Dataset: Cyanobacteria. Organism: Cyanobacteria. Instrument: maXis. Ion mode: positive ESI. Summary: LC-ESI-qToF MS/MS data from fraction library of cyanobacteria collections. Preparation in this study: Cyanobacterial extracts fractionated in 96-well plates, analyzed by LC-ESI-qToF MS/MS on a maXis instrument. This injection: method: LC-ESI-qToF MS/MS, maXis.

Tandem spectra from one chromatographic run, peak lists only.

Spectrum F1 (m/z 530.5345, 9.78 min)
{"masses": [112.0489, 117.0932, 185.8805, 188.1010, 226.9496, 245.0731, 254.1476, 326.9095, 330.2377, 463.2521, 465.2113, 466.2556, 488.3995, 499.2755, 521.3679, 522.3636, 527.3889, 528.3848], "heights": [0.43, 0.42, 0.44, 0.41, 0.54, 0.41, 0.45, 0.44, 0.41, 0.42, 0.77, 0.41, 0.36, 0.38, 0.83, 0.45, 1.00, 0.83]}

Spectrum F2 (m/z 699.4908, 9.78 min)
{"masses": [158.9580, 193.0661, 226.9533, 288.9299, 362.9198, 430.9153, 440.3839, 449.1521, 456.9424, 498.8887, 516.3764, 566.8874, 629.4152, 684.4893, 691.4450, 696.5150, 697.4783, 699.4808], "heights": [0.09, 0.08, 0.13, 0.08, 0.11, 0.34, 0.09, 0.08, 0.09, 0.10, 0.08, 0.12, 0.08, 0.09, 0.08, 0.09, 0.11, 1.00]}

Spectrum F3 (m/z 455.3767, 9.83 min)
{"masses": [252.8720, 289.1021, 323.0379, 345.8152, 360.8725, 393.2078, 397.2357, 413.2624, 415.2176, 452.3248, 452.5195, 453.3540], "heights": [0.45, 0.55, 0.59, 0.55, 0.49, 0.65, 0.44, 0.90, 0.52, 0.46, 1.00, 0.57]}

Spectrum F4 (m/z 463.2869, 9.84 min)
{"masses": [191.1542, 203.1015, 207.1664, 214.2529, 226.9599, 327.9247, 329.2379, 333.1133, 361.1448, 367.1226, 417.2723, 424.3146, 424.4050, 425.1885, 460.4457, 461.1079, 461.2019, 461.2447], "heights": [0.83, 0.86, 0.67, 1.00, 0.59, 0.67, 0.67, 0.65, 0.86, 0.64, 0.59, 0.61, 0.62, 0.61, 0.62, 0.68, 0.64, 0.61]}

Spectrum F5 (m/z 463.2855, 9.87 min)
{"masses": [158.9601, 163.0806, 193.1152, 216.1473, 226.9473, 242.2451, 276.1469, 331.1829, 395.3078, 423.3550, 442.3391, 447.2964, 460.7778, 461.1838, 461.2519, 461.3110], "heights": [0.48, 0.42, 0.37, 0.45, 0.52, 0.45, 0.51, 0.54, 0.29, 0.37, 0.43, 0.40, 1.00, 0.59, 0.34, 0.57]}

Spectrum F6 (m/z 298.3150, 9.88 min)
{"masses": [158.9567, 184.8909, 226.2524, 251.1604, 283.1730, 296.1010, 296.1729, 296.2438], "heights": [0.31, 0.54, 0.30, 0.30, 1.00, 0.32, 0.25, 0.28]}

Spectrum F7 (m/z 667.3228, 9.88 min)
{"masses": [226.9547, 404.2512, 407.2197, 422.2441, 465.2263, 466.2354, 489.2081, 503.2461, 522.2824, 523.3000, 549.2796, 550.2820, 566.2867, 567.2828, 575.2905, 593.2709, 623.3198, 649.3165], "heights": [0.42, 0.34, 0.39, 0.37, 0.91, 1.00, 0.43, 0.39, 0.42, 0.39, 0.83, 0.40, 0.88, 0.58, 0.42, 0.89, 0.41, 0.39]}

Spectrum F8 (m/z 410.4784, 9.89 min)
{"masses": [139.0887, 171.0289, 179.1076, 212.8449, 214.2409, 225.1700, 252.8761, 285.1289, 301.1499, 336.1637, 339.1700, 341.0015, 341.2404, 348.7929, 358.8105], "heights": [0.79, 1.00, 0.81, 0.70, 0.72, 0.79, 0.67, 0.68, 0.86, 0.75, 0.65, 0.65, 0.77, 0.72, 0.70]}

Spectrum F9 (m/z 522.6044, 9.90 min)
{"masses": [184.8913, 195.1345, 252.8766, 270.3151, 320.8582, 320.8953, 321.8729, 388.8522, 441.1649, 442.4073, 453.2348, 479.9256, 481.2433, 491.7921, 518.9888, 520.3212, 520.5831, 522.5967], "heights": [0.01, 0.01, 0.02, 0.03, 0.02, 0.01, 0.01, 0.01, 0.01, 0.01, 0.01, 0.01, 0.01, 0.01, 0.01, 0.01, 0.03, 1.00]}

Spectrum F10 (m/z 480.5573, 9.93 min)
{"masses": [167.0725, 208.0581, 228.2614, 242.2796, 260.0443, 276.8821, 276.9450, 291.0816, 296.8998, 305.1631, 345.8983, 365.3474, 439.7484, 443.2906, 451.2796, 452.2483, 456.7416, 480.5501], "heights": [0.05, 0.05, 0.04, 0.05, 0.04, 0.04, 0.05, 0.04, 0.05, 0.07, 0.04, 0.04, 0.04, 0.05, 0.06, 0.06, 0.05, 1.00]}

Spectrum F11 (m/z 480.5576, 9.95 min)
{"masses": [151.9742, 210.1187, 255.1857, 256.2971, 319.3105, 329.1620, 347.8388, 351.3256, 411.3424, 411.9471, 415.2500, 437.3409, 442.2849, 444.3012, 446.2816, 478.1462, 478.2481, 478.7662], "heights": [0.31, 0.30, 0.27, 0.26, 0.32, 0.27, 0.24, 0.29, 1.00, 0.25, 0.30, 0.46, 0.25, 0.30, 0.25, 0.26, 0.27, 0.31]}

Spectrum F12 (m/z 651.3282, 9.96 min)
{"masses": [226.9529, 362.9359, 421.2420, 459.2253, 476.2247, 477.2737, 502.2378, 503.2454, 504.2411, 505.2487, 531.2581, 550.2710, 559.2673, 560.2730, 579.2910, 587.2682, 611.9412, 649.4495], "heights": [0.15, 0.12, 0.14, 0.12, 0.15, 0.15, 0.11, 0.18, 0.21, 0.12, 0.12, 0.11, 1.00, 0.21, 0.17, 0.15, 0.11, 0.21]}

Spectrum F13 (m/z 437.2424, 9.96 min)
{"masses": [143.1102, 149.0199, 175.1426, 187.0706, 198.1906, 252.8781, 279.0557, 300.8465, 301.1750, 395.2349, 407.2103, 434.7628, 435.2520], "heights": [0.73, 0.61, 0.87, 1.00, 0.60, 0.45, 0.79, 0.68, 0.71, 0.69, 0.63, 0.90, 0.68]}

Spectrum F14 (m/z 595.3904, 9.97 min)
{"masses": [133.0576, 158.9669, 184.8857, 199.0910, 214.1597, 226.9490, 306.8169, 313.2579, 331.1701, 342.1975, 375.2885, 448.2660, 460.9069, 483.7611, 525.2892, 526.2960, 551.4225, 593.8117], "heights": [0.36, 0.50, 1.00, 0.50, 0.43, 0.59, 0.40, 0.44, 0.44, 0.42, 0.59, 0.41, 0.43, 0.46, 0.93, 0.39, 0.40, 0.41]}

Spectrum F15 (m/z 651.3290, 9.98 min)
{"masses": [485.2318, 499.2130, 503.2430, 504.2495, 515.2452, 549.2891, 559.2699, 560.2745, 561.2792, 577.2817, 578.2889, 579.2919, 587.2643, 588.2681, 605.2778, 633.3052, 634.3069, 651.3195], "heights": [0.02, 0.01, 0.01, 0.02, 0.02, 0.03, 0.15, 0.07, 0.03, 0.02, 0.01, 0.02, 0.03, 0.02, 0.02, 0.07, 0.03, 1.00]}

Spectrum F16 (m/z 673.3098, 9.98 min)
{"masses": [235.1310, 355.1267, 476.4185, 479.1985, 483.2370, 498.3868, 500.2175, 537.2275, 587.2788, 599.2602, 600.2727, 603.2689, 609.2397, 627.2534, 655.2844, 656.2991, 671.3861, 673.3012], "heights": [0.05, 0.05, 0.04, 0.04, 0.05, 0.04, 0.05, 0.05, 0.05, 0.24, 0.14, 0.05, 0.06, 0.07, 0.09, 0.06, 0.05, 1.00]}

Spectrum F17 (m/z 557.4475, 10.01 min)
{"masses": [139.0726, 204.1753, 205.1177, 220.9467, 221.9626, 226.9498, 232.1344, 243.9402, 288.9175, 289.0854, 367.6532, 449.5274, 483.2059, 484.8873, 487.3798, 492.3972, 554.3762, 555.3060], "heights": [0.62, 0.71, 0.78, 0.77, 0.68, 0.84, 1.00, 0.56, 0.62, 0.59, 0.81, 0.54, 0.56, 0.79, 0.71, 0.57, 0.62, 0.68]}

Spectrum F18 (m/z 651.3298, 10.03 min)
{"masses": [460.2217, 473.2315, 485.2274, 486.2338, 487.2440, 503.2387, 531.2363, 549.2800, 559.2680, 560.2703, 561.2762, 562.2808, 579.2940, 587.2618, 588.2655, 633.3046, 634.3086, 635.3131], "heights": [0.04, 0.06, 0.05, 0.04, 0.04, 0.05, 0.05, 0.07, 1.00, 0.36, 0.11, 0.04, 0.06, 0.24, 0.11, 0.52, 0.25, 0.06]}

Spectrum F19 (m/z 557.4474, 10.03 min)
{"masses": [216.9379, 218.9123, 226.9481, 271.1458, 338.7665, 341.7623, 368.2168, 378.8097, 411.1910, 427.7396, 445.1898, 482.2420, 491.2610, 508.3913, 514.2869, 515.3301, 555.2684, 555.4017], "heights": [0.36, 0.54, 1.00, 0.45, 0.43, 0.45, 0.37, 0.38, 0.37, 0.34, 0.52, 0.37, 0.38, 0.35, 0.37, 0.44, 0.38, 0.50]}

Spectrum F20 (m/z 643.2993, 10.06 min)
{"masses": [129.9852, 137.1030, 184.8854, 185.0830, 276.1702, 283.2567, 284.8534, 313.1728, 365.2671, 371.2327, 429.8253, 442.8691, 515.2899, 525.8155, 561.2703, 639.4117, 640.4066, 641.4117], "heights": [0.24, 0.19, 0.21, 0.20, 0.20, 0.18, 0.19, 0.25, 0.24, 0.22, 0.19, 0.19, 0.19, 0.19, 0.18, 0.18, 1.00, 0.50]}

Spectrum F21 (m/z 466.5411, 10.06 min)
{"masses": [131.0903, 199.0934, 226.9500, 227.9559, 265.9614, 283.1729, 362.9277, 395.7488, 423.2405, 463.2838, 463.3448, 463.3946, 463.7850, 464.2787, 464.7730], "heights": [0.62, 0.48, 0.46, 0.59, 0.89, 0.53, 0.48, 0.43, 0.41, 1.00, 0.53, 0.43, 0.46, 0.47, 0.52]}

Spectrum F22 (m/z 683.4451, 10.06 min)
{"masses": [158.9627, 173.0775, 194.9367, 199.1075, 226.9503, 248.2010, 265.9602, 279.2181, 413.2522, 447.2881, 453.2768, 484.3776, 485.3462, 590.3674, 615.4901, 635.3038, 668.3882, 681.3688], "heights": [0.52, 0.90, 0.52, 0.55, 1.00, 0.46, 0.64, 0.46, 0.52, 0.47, 0.49, 0.94, 0.58, 0.52, 0.61, 0.56, 0.61, 0.80]}

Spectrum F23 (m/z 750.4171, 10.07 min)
{"masses": [133.0895, 155.0291, 226.9470, 252.8760, 393.2939, 413.2594, 498.3138, 644.2949, 683.4255, 693.3547, 709.3752, 710.3788, 711.3771, 712.3712, 735.8648, 746.8451, 747.8417, 750.4072], "heights": [0.10, 0.12, 0.42, 0.11, 0.10, 0.10, 0.11, 0.12, 0.10, 0.16, 1.00, 0.54, 0.56, 0.31, 0.13, 0.19, 0.17, 0.10]}

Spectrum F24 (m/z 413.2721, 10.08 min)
{"masses": [130.9998, 165.1082, 171.1129, 184.2075, 189.0170, 213.1303, 301.1441, 307.0791, 349.1743, 365.1735, 369.9277, 371.2994, 373.3040, 387.9929, 402.7255, 410.4703, 411.3552, 411.4749], "heights": [0.12, 0.14, 0.13, 0.14, 0.23, 0.14, 0.25, 0.15, 0.15, 0.13, 0.17, 0.12, 0.14, 0.14, 0.17, 1.00, 0.16, 0.33]}

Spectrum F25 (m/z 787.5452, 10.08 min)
{"masses": [226.9521, 313.0861, 315.1001, 315.1637, 393.2985, 394.2981, 395.3071, 408.2119, 413.2611, 414.2680, 461.0405, 561.6782, 567.8933, 621.3106, 643.2756, 644.2924, 650.8005, 787.5339], "heights": [0.08, 0.09, 0.14, 0.08, 0.35, 0.19, 0.09, 0.09, 0.31, 0.20, 0.08, 0.10, 0.08, 0.10, 0.14, 0.08, 0.09, 1.00]}

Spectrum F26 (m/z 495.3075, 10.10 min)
{"masses": [108.0798, 140.1380, 157.0783, 158.9649, 208.9581, 226.9491, 252.8769, 355.7870, 362.9480, 363.7826, 394.2985, 411.1525, 428.8743, 475.3199, 492.5522, 492.8217, 493.2620, 493.5418], "heights": [0.16, 0.21, 0.15, 0.16, 0.19, 1.00, 0.17, 0.20, 0.20, 0.18, 0.16, 0.16, 0.16, 0.17, 0.22, 0.17, 0.20, 0.23]}

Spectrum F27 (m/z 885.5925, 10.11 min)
{"masses": [158.9146, 226.9489, 360.3116, 413.2649, 415.2791, 492.2636, 493.3034, 494.5591, 495.2988, 496.3008, 497.2499, 497.3003, 498.3112, 584.7781, 667.4163, 815.5179, 816.5302, 881.6166], "heights": [0.08, 0.12, 0.06, 0.39, 0.08, 0.11, 0.07, 0.55, 1.00, 0.32, 0.06, 0.11, 0.07, 0.06, 0.07, 0.07, 0.07, 0.07]}

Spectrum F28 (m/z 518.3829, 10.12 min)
{"masses": [129.0435, 130.1559, 167.1063, 265.8703, 270.3199, 305.1846, 307.1348, 314.9799, 361.1923, 362.9214, 417.2578, 418.2533, 435.2867, 451.3723, 473.3145, 474.3239, 475.3171, 482.3272], "heights": [0.19, 0.20, 0.20, 0.21, 0.21, 0.20, 0.23, 0.20, 0.50, 0.25, 0.24, 0.23, 0.21, 1.00, 0.66, 0.22, 0.21, 0.27]}

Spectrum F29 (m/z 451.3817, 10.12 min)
{"masses": [168.0571, 176.1162, 239.1306, 294.8841, 309.6618, 395.2278, 400.2130, 407.1830, 413.1971, 413.2665, 413.3365, 414.2615, 414.3630, 427.8239, 448.3006, 449.1935, 449.3245, 451.3772], "heights": [0.07, 0.06, 0.06, 0.05, 0.07, 0.05, 0.07, 0.08, 0.06, 0.36, 0.05, 0.11, 0.07, 0.06, 0.08, 0.08, 0.06, 1.00]}

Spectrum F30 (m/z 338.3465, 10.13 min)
{"masses": [100.9051, 109.1022, 121.0960, 139.1092, 163.1492, 167.1387, 184.1695, 192.1821, 207.2079, 212.2032, 226.2157, 240.2304, 254.2502, 268.2592, 303.3039, 304.3032, 321.3142, 322.3225], "heights": [0.13, 0.17, 0.14, 0.19, 0.18, 0.14, 0.19, 0.17, 0.14, 0.15, 0.16, 0.16, 0.20, 0.16, 0.67, 0.19, 1.00, 0.32]}

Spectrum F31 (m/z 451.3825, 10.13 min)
{"masses": [149.0201, 248.1359, 269.8636, 312.9342, 334.8267, 348.8941, 365.1502, 393.2018, 413.2646, 413.3399, 414.2752, 414.3370, 418.2570, 446.0191, 448.7723, 449.1645, 449.2951], "heights": [0.25, 0.25, 0.29, 0.24, 0.34, 0.22, 0.22, 0.16, 1.00, 0.44, 0.18, 0.28, 0.20, 0.21, 0.24, 0.20, 0.19]}

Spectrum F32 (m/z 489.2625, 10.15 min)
{"masses": [148.9302, 197.9695, 282.0161, 305.1531, 409.3271, 410.3283, 419.7659, 424.2373, 441.2153, 443.7523, 449.3276, 485.7896, 486.2513, 486.3726, 486.4921, 486.7768, 487.2776, 487.3243], "heights": [0.31, 0.29, 0.31, 0.31, 1.00, 0.39, 0.33, 0.31, 0.30, 0.32, 0.42, 0.62, 0.29, 0.34, 0.38, 0.32, 0.51, 0.60]}

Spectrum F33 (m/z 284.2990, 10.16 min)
{"masses": [73.0339, 180.9613, 182.1816, 198.0143, 198.9986, 215.8905, 226.0914, 228.1369, 236.7757, 241.8960, 242.0601, 247.2432, 250.2315, 266.2787], "heights": [0.73, 0.64, 0.86, 0.71, 0.65, 0.67, 1.00, 0.75, 0.69, 0.89, 0.64, 0.96, 0.82, 0.64]}

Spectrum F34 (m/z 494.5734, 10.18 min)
{"masses": [142.0553, 158.9622, 212.9065, 213.9416, 226.9507, 230.1133, 267.0658, 343.1412, 356.8426, 411.1887, 414.2697, 419.3163, 435.2243, 463.2736, 463.7835, 491.4308, 492.5458, 492.8018], "heights": [0.29, 0.28, 0.32, 0.35, 1.00, 0.34, 0.29, 0.37, 0.30, 0.29, 0.29, 0.31, 0.32, 0.32, 0.29, 0.38, 0.90, 0.37]}

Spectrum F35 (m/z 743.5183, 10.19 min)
{"masses": [191.1462, 226.9498, 281.1646, 321.2237, 362.9289, 430.9151, 469.9286, 472.8108, 472.9033, 564.4976, 569.3119, 606.7542, 677.7858, 686.5344, 725.4896, 729.1072, 741.4406, 741.5417], "heights": [0.58, 1.00, 0.51, 0.68, 0.70, 0.56, 0.92, 0.52, 0.61, 0.51, 0.63, 0.52, 0.51, 0.52, 0.53, 0.55, 0.63, 0.65]}

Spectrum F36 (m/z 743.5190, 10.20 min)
{"masses": [153.0609, 226.9480, 447.9086, 472.9304, 533.3010, 548.3618, 566.9020, 583.2725, 608.8768, 616.9150, 624.8149, 708.9293, 716.4741, 731.7429, 740.4554, 740.5236, 741.4547, 741.5230], "heights": [0.48, 0.53, 0.36, 0.40, 0.55, 0.53, 0.43, 0.47, 0.59, 0.51, 0.40, 0.41, 0.43, 0.42, 0.45, 1.00, 0.48, 0.48]}

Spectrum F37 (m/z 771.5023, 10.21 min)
{"masses": [182.0098, 195.0046, 197.1220, 208.9408, 226.9507, 242.9249, 256.9155, 261.1630, 288.1996, 319.2221, 362.9196, 393.1965, 430.1652, 430.9098, 498.9022, 702.8584, 767.5530, 768.5538], "heights": [0.20, 0.20, 0.21, 0.20, 1.00, 0.20, 0.20, 0.20, 0.20, 0.21, 0.27, 0.20, 0.20, 0.34, 0.59, 0.25, 0.20, 0.20]}

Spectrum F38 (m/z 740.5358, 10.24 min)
{"masses": [125.0592, 131.0838, 157.8599, 158.9627, 197.9806, 204.9580, 226.9450, 317.1911, 347.2528, 377.1935, 383.3100, 438.2852, 441.3029, 564.4989, 564.5773, 566.5101, 584.7149, 634.4028], "heights": [0.31, 0.31, 0.33, 0.40, 0.40, 0.31, 0.41, 0.36, 0.38, 0.39, 0.32, 0.41, 0.32, 1.00, 0.32, 0.34, 0.34, 0.33]}

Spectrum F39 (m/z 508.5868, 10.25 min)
{"masses": [133.0901, 156.1344, 190.0857, 231.0352, 242.8475, 254.2874, 256.2593, 257.2635, 284.3025, 311.2996, 342.8723, 354.3733, 423.1685, 437.2430, 438.2508, 490.5447, 505.3379, 506.5605], "heights": [0.71, 0.53, 0.71, 0.65, 0.66, 0.94, 0.71, 1.00, 0.56, 0.56, 0.59, 0.66, 0.56, 0.61, 0.54, 0.54, 0.58, 0.66]}

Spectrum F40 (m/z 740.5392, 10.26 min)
{"masses": [117.0137, 133.9847, 158.9670, 197.9697, 206.0911, 226.9502, 277.1876, 287.0758, 321.2168, 333.8155, 385.2340, 393.2166, 498.8910, 564.4973, 565.4879, 617.3160, 721.5464, 723.2778], "heights": [0.53, 0.53, 0.76, 0.68, 0.67, 0.61, 0.55, 0.68, 0.55, 0.65, 0.56, 0.63, 0.60, 0.65, 1.00, 0.55, 0.64, 0.56]}

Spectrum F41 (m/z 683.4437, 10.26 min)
{"masses": [172.0618, 175.1299, 199.0970, 226.9481, 295.2363, 431.8927, 513.0580, 550.7510, 565.2451, 594.3068, 595.3160, 611.4208, 613.3360, 622.3187, 643.2999, 681.3215, 681.4103, 683.4367], "heights": [0.09, 0.09, 0.09, 0.15, 0.09, 0.08, 0.09, 0.08, 0.08, 0.15, 0.08, 0.11, 0.09, 0.08, 0.12, 0.17, 0.13, 1.00]}

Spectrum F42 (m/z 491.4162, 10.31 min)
{"masses": [156.0495, 156.0768, 169.1576, 215.1247, 226.9521, 235.1306, 242.2929, 270.3179, 288.9244, 303.1949, 321.1588, 395.2309, 403.2718, 420.7798, 488.2627, 488.3418, 489.2791, 489.3656], "heights": [0.85, 0.58, 0.56, 0.68, 0.53, 0.56, 0.68, 0.58, 1.00, 0.62, 0.58, 0.58, 0.56, 0.60, 0.55, 0.59, 0.65, 0.55]}

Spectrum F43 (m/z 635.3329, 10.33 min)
{"masses": [158.9607, 226.9502, 362.9246, 430.9140, 447.2227, 459.2196, 460.2250, 461.2281, 487.2443, 533.2544, 535.2648, 561.2837, 562.2870, 563.2973, 564.3042, 607.2884, 608.2915, 635.3234], "heights": [0.01, 0.03, 0.03, 0.02, 0.01, 0.01, 0.01, 0.01, 0.01, 0.02, 0.01, 0.13, 0.06, 0.07, 0.03, 0.02, 0.01, 1.00]}

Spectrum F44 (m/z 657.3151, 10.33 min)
{"masses": [158.9619, 226.9686, 252.8795, 274.1007, 276.1805, 328.2309, 339.0605, 339.1960, 383.1498, 393.2037, 470.2302, 485.2260, 503.3074, 524.8994, 539.2393, 542.2121, 585.2795, 655.3937], "heights": [0.37, 0.37, 0.36, 0.32, 0.36, 0.36, 0.30, 0.33, 0.34, 0.31, 0.31, 0.37, 0.35, 0.32, 1.00, 0.31, 0.60, 0.49]}

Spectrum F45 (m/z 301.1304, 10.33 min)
{"masses": [101.0630, 117.9647, 184.8799, 184.8890, 185.8883, 193.8824, 232.9748, 252.1964, 253.8299, 258.2790, 261.8995, 283.1801, 299.1179, 299.1765, 299.2148, 299.3145], "heights": [0.79, 0.46, 0.43, 0.38, 0.46, 0.46, 0.63, 0.55, 0.54, 0.53, 0.58, 0.67, 1.00, 0.43, 0.66, 0.59]}

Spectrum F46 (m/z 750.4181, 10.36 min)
{"masses": [134.9980, 147.1185, 213.1711, 226.9507, 430.9099, 653.3151, 693.3488, 694.3467, 695.3505, 709.3804, 710.3837, 711.3790, 712.3857, 713.5303, 714.5242, 731.5407, 732.5488, 750.4075], "heights": [0.03, 0.06, 0.05, 0.06, 0.03, 0.06, 0.06, 0.05, 0.04, 1.00, 0.54, 0.62, 0.23, 0.08, 0.05, 0.04, 0.03, 0.03]}

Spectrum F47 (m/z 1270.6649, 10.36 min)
{"masses": [158.9682, 226.9506, 329.2459, 363.9368, 447.8838, 506.1616, 634.3152, 635.3206, 635.4520, 636.3268, 637.3306, 657.9742, 658.3002, 660.8516, 864.7560, 1129.7307, 1139.6127, 1268.8016], "heights": [0.05, 0.07, 0.04, 0.05, 0.04, 0.04, 0.12, 1.00, 0.04, 0.45, 0.14, 0.04, 0.05, 0.04, 0.04, 0.05, 0.04, 0.04]}

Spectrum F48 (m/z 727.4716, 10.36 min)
{"masses": [106.0760, 146.0324, 169.0779, 226.9537, 252.8713, 255.0116, 292.2415, 294.1772, 301.2444, 302.9394, 418.9336, 443.8913, 466.8235, 592.8235, 657.3005, 657.3664, 659.3124, 679.2687], "heights": [0.26, 0.27, 0.23, 0.23, 0.38, 0.24, 0.24, 0.28, 0.30, 0.23, 0.24, 0.27, 0.23, 0.39, 1.00, 0.55, 0.48, 0.25]}

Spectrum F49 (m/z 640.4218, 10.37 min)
{"masses": [307.1517, 351.0728, 424.2584, 449.2327, 462.2378, 537.2830, 562.2928, 563.2880, 564.2990, 565.3053, 569.3266, 573.8614, 591.2767, 616.3621, 636.3329, 637.3284, 638.3367, 640.4130], "heights": [0.08, 0.08, 0.08, 0.10, 0.10, 0.10, 0.12, 0.15, 0.14, 0.09, 0.08, 0.08, 0.09, 0.08, 0.11, 1.00, 0.23, 0.47]}

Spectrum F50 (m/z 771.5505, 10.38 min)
{"masses": [158.9633, 226.9513, 362.9287, 430.9144, 498.9021, 566.8928, 567.8979, 634.8733, 701.4130, 767.5610, 769.4594, 769.5121, 771.5400], "heights": [0.01, 0.03, 0.01, 0.01, 0.02, 0.02, 0.01, 0.01, 0.01, 0.01, 0.01, 0.01, 1.00]}

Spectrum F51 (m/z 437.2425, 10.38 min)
{"masses": [96.0783, 173.0817, 184.8892, 185.8972, 252.8805, 254.0846, 270.3091, 299.1171, 311.3175, 320.8651, 328.8635, 353.8232, 390.3689, 392.3817, 395.1809, 406.2123, 435.2129, 435.7068], "heights": [0.32, 0.33, 0.30, 0.32, 0.58, 0.33, 0.31, 0.37, 0.33, 0.59, 0.42, 0.32, 1.00, 0.35, 0.37, 0.31, 0.57, 0.30]}

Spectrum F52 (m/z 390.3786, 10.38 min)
{"masses": [128.1544, 149.0257, 159.1181, 172.1221, 185.8917, 189.9048, 222.1470, 226.7987, 249.9142, 253.0641, 253.8721, 255.2502, 290.9673, 292.1635, 331.1775, 370.3532, 388.2435, 390.3755], "heights": [0.49, 0.61, 0.53, 0.47, 0.46, 0.52, 0.50, 0.46, 0.39, 0.39, 0.42, 0.43, 0.39, 0.47, 0.36, 0.39, 0.36, 1.00]}

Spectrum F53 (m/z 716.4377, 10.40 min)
{"masses": [226.9493, 279.1956, 308.9651, 363.1947, 424.2526, 432.2300, 434.2243, 442.8614, 460.2219, 461.2283, 478.2431, 632.3948, 696.4636, 713.3597, 713.4826, 714.3669, 714.4369, 716.4274], "heights": [0.02, 0.01, 0.01, 0.01, 0.01, 0.01, 0.01, 0.01, 0.01, 0.01, 0.01, 0.01, 0.01, 0.02, 0.01, 0.02, 0.01, 1.00]}

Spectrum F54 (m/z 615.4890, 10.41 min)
{"masses": [90.9875, 129.9879, 200.0979, 232.1315, 249.1403, 253.0130, 320.9063, 321.1310, 331.1660, 356.2188, 365.9648, 552.2791, 569.3025, 612.4406, 612.7795, 613.3345, 613.4044, 615.4819], "heights": [0.10, 0.10, 0.08, 0.09, 0.09, 0.08, 0.09, 0.10, 0.11, 0.08, 0.07, 0.09, 0.07, 0.16, 0.07, 0.38, 0.08, 1.00]}

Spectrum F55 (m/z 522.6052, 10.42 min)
{"masses": [158.9618, 188.1036, 252.8730, 270.3177, 271.3167, 311.2108, 320.8661, 356.4207, 388.8499, 478.9573, 485.2939, 486.2853, 488.7858, 489.2963, 492.7981, 519.8225, 520.3237, 520.5783], "heights": [0.48, 0.37, 0.41, 0.61, 0.62, 0.39, 1.00, 0.37, 0.44, 0.36, 0.34, 0.36, 0.34, 0.37, 0.41, 0.41, 0.46, 0.79]}

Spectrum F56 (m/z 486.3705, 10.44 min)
{"masses": [197.9718, 208.0547, 226.9584, 255.1092, 284.9174, 289.1322, 319.1359, 320.1429, 359.0972, 383.1534, 385.2014, 395.7292, 431.2692, 461.2911, 468.6598, 475.3098, 483.2628, 486.3634], "heights": [0.11, 0.17, 0.28, 0.12, 0.12, 0.12, 0.13, 0.12, 0.12, 0.12, 0.17, 0.17, 0.22, 0.14, 0.12, 0.12, 0.19, 1.00]}

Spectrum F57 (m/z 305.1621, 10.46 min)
{"masses": [140.0620, 238.9090, 303.0934], "heights": [0.44, 1.00, 0.94]}

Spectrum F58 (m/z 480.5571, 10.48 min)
{"masses": [144.0784, 217.1074, 231.0134, 232.1309, 242.2826, 256.2958, 263.2055, 285.3577, 311.1968, 315.2369, 395.4325, 431.3373, 439.3059, 441.1349, 441.2939, 460.2829, 477.2546, 478.2897], "heights": [0.53, 0.39, 0.41, 0.41, 0.41, 0.39, 0.41, 0.42, 0.52, 0.39, 0.47, 0.44, 0.71, 0.39, 1.00, 0.44, 0.40, 0.65]}

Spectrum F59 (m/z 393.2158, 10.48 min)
{"masses": [150.0304, 158.9628, 208.9489, 226.9526, 238.8992, 281.8752, 325.9846, 348.0798, 353.1668, 362.6854, 377.2432, 391.1004, 391.1443, 391.1905], "heights": [0.71, 0.47, 0.53, 0.57, 0.82, 0.47, 0.55, 0.51, 0.63, 0.63, 0.47, 0.71, 0.47, 1.00]}

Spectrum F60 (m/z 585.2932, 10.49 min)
{"masses": [105.0675, 226.9566, 270.9693, 271.0873, 275.1890, 311.9170, 361.2314, 459.3123, 467.3166, 472.8226, 504.2988, 508.5493, 525.2685, 557.2466, 566.8675, 582.3621, 583.0644, 583.3264], "heights": [0.47, 0.79, 0.54, 0.43, 0.44, 0.48, 0.51, 0.59, 0.43, 0.48, 0.51, 0.46, 0.51, 0.47, 0.50, 0.56, 0.52, 1.00]}

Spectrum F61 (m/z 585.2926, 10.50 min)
{"masses": [116.9832, 146.9087, 149.0903, 153.1245, 174.9345, 184.8910, 200.9429, 245.0103, 262.9182, 295.2286, 311.1302, 378.8143, 447.0866, 539.8787, 551.3240, 557.2608, 582.6224, 583.3527], "heights": [0.71, 0.52, 0.58, 0.49, 0.48, 0.54, 0.60, 0.48, 0.48, 0.53, 0.59, 0.49, 0.57, 0.53, 0.63, 0.49, 0.49, 1.00]}

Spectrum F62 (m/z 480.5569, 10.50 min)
{"masses": [111.0334, 228.2748, 242.2775, 269.2978, 270.3145, 274.9645, 275.1626, 429.4256, 441.2972, 442.2848, 443.2820, 460.4837, 477.3429, 477.3994, 478.2447, 478.3697, 478.4524, 478.8007], "heights": [0.29, 0.31, 0.31, 0.30, 0.29, 0.29, 0.33, 0.31, 1.00, 0.27, 0.31, 0.40, 0.28, 0.29, 0.32, 0.34, 0.31, 0.36]}

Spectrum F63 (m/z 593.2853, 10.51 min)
{"masses": [184.8896, 252.8776, 320.8592, 421.2338, 452.2200, 477.2608, 492.2080, 493.2391, 503.2416, 504.2464, 505.2449, 506.2509, 510.2697, 525.3005, 549.2806, 550.2825, 590.3859, 590.4418], "heights": [0.14, 0.15, 0.14, 0.09, 0.14, 0.09, 0.11, 0.10, 1.00, 0.26, 0.11, 0.17, 0.12, 0.10, 0.32, 0.18, 0.10, 0.11]}

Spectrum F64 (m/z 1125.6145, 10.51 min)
{"masses": [73.9859, 152.0428, 216.9207, 265.9592, 461.2357, 561.4171, 562.2900, 563.2997, 564.3010, 565.2997, 566.3122, 601.0255, 605.8755, 615.2570, 616.2731, 635.3356, 657.2830, 709.4418], "heights": [0.03, 0.03, 0.03, 0.03, 0.03, 0.03, 0.16, 1.00, 0.31, 0.10, 0.03, 0.03, 0.03, 0.04, 0.03, 0.06, 0.03, 0.03]}

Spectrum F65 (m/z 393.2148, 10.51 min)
{"masses": [97.0264, 149.0222, 158.9619, 226.9433, 276.8589, 318.6740, 345.2303, 345.2635, 387.7134, 390.2845, 391.1579, 391.2130], "heights": [0.59, 0.60, 0.61, 1.00, 0.52, 0.68, 0.51, 0.64, 0.61, 0.64, 0.51, 0.53]}

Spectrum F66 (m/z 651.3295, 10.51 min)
{"masses": [158.9651, 226.9543, 265.9702, 430.9117, 435.2191, 463.2090, 471.2141, 477.2290, 478.2413, 550.2590, 561.2774, 564.2755, 578.2839, 579.3027, 585.2769, 586.2842, 648.4545, 649.4462], "heights": [0.30, 0.39, 0.36, 0.21, 0.21, 0.31, 0.21, 0.28, 0.31, 0.21, 0.35, 0.32, 1.00, 0.59, 0.26, 0.38, 0.22, 0.47]}

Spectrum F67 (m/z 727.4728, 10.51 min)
{"masses": [184.8856, 218.9245, 226.9526, 243.9429, 252.8731, 289.1424, 315.1628, 320.8627, 416.2317, 468.3627, 524.8385, 527.9038, 535.2733, 563.2342, 592.8183, 725.4134, 725.4667, 725.5120], "heights": [0.99, 0.62, 0.74, 0.62, 0.71, 0.60, 0.60, 0.62, 0.62, 0.60, 0.82, 0.67, 0.66, 0.61, 1.00, 0.96, 0.61, 0.70]}

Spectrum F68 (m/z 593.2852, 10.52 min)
{"masses": [177.1132, 184.8900, 226.9473, 320.8580, 388.8523, 449.2646, 456.8393, 457.8401, 477.2043, 493.2629, 503.2439, 504.2448, 505.2487, 525.2961, 549.2856, 550.2877, 565.2880, 591.3763], "heights": [0.12, 0.16, 0.18, 0.20, 0.13, 0.10, 0.14, 0.10, 0.11, 0.12, 1.00, 0.35, 0.14, 0.12, 0.35, 0.18, 0.19, 0.13]}

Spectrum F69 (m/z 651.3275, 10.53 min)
{"masses": [148.1248, 226.9515, 376.8766, 430.9224, 435.7388, 462.3055, 477.2299, 549.2671, 560.2631, 564.2679, 578.2907, 579.2905, 585.2943, 623.2717, 624.2970, 644.2964, 648.4579, 649.4488], "heights": [0.29, 0.32, 0.37, 0.33, 0.34, 0.27, 0.47, 0.55, 0.38, 0.67, 0.82, 1.00, 0.26, 0.36, 0.35, 0.29, 0.35, 0.83]}

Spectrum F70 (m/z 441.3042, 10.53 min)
{"masses": [152.0823, 175.1296, 254.9411, 265.9608, 274.1404, 275.1134, 291.8890, 299.3538, 315.1635, 318.9551, 363.3419, 398.8162, 438.2373, 438.5226, 438.7603, 439.2376, 439.5026, 439.7697], "heights": [0.43, 0.39, 0.47, 0.37, 0.53, 0.44, 0.51, 0.43, 0.41, 0.44, 0.49, 0.43, 0.48, 0.47, 0.50, 1.00, 0.38, 0.40]}

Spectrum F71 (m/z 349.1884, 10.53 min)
{"masses": [318.1559, 347.1237, 347.1688, 349.1841], "heights": [0.07, 0.05, 0.06, 1.00]}

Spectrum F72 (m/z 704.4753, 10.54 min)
{"masses": [109.1042, 118.0080, 158.9621, 226.9486, 285.0556, 294.9401, 351.2213, 362.9225, 363.3495, 430.9131, 441.2317, 447.2345, 507.3209, 566.8882, 700.4881, 701.3925, 701.4828, 702.4880], "heights": [0.18, 0.21, 0.60, 1.00, 0.29, 0.27, 0.27, 0.39, 0.17, 0.66, 0.17, 0.21, 0.18, 0.27, 0.64, 0.51, 0.24, 0.27]}

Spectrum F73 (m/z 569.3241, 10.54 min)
{"masses": [158.9619, 226.9506, 227.1039, 262.9411, 284.8171, 294.9365, 309.9136, 314.1605, 358.8640, 362.9316, 430.9096, 509.2818, 565.3126, 566.3047, 567.2980, 567.4703, 567.8212, 569.3170], "heights": [0.13, 0.36, 0.07, 0.06, 0.06, 0.11, 0.07, 0.06, 0.07, 0.20, 0.11, 0.06, 0.06, 0.11, 0.14, 0.07, 0.07, 1.00]}

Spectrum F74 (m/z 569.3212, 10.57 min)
{"masses": [90.9779, 146.9572, 158.9620, 185.0754, 185.1349, 187.1116, 200.9489, 224.1741, 226.9497, 294.9372, 362.9287, 430.9126, 437.2425, 465.1858, 565.3578, 566.8590, 567.3826, 569.3147], "heights": [0.10, 0.11, 0.29, 0.14, 0.15, 0.11, 0.10, 0.11, 0.50, 0.11, 0.30, 0.21, 0.10, 0.10, 0.10, 0.11, 0.11, 1.00]}
